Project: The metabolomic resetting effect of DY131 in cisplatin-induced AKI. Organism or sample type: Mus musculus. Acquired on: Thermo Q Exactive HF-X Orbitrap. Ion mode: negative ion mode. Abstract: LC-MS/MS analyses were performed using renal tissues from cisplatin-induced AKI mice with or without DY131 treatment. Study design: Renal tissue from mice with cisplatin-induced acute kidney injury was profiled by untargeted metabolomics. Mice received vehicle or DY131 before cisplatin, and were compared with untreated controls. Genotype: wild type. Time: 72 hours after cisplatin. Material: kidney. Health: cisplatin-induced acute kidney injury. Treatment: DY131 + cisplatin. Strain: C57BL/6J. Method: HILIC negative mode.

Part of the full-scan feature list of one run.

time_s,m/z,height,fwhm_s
361,211.108,1.0e4,6
362,260.088,8.3e4,4
362,234.025,3.2e4,11
362,106.040,1.3e4,6
362,265.075,1.1e4,12
363,192.989,6.5e4,4
363,91.029,2.5e4,16
364,190.015,4.7e4,5
364,181.013,3.1e4,9
364,331.126,2.7e4,4
364,216.051,2.2e4,5
364,284.267,2.1e4,12
364,315.080,1.1e4,8
366,336.060,8.6e4,4
366,124.039,6.8e4,12
366,537.665,3.3e4,4
366,258.109,2.5e4,4
367,96.008,3.8e4,29
367,156.029,3.5e4,6
367,252.054,3.3e4,5
367,82.953,2.7e4,14
368,429.126,2.0e5,6
368,309.170,4.9e4,24
368,327.181,3.9e4,14
369,117.018,1.3e5,9
372,328.984,2.3e5,6
372,299.006,8.0e4,8
373,172.957,2.5e5,3
373,532.981,4.4e4,4
374,112.998,8.7e4,55
374,129.055,7.6e4,24
374,253.217,4.2e4,6
375,182.031,2.2e4,14
376,114.935,2.5e5,25
376,203.028,2.2e5,12
376,123.901,1.8e5,61
376,125.899,8.5e4,47
376,91.029,2.5e4,20
376,293.176,2.2e4,17
378,131.034,2.5e5,5
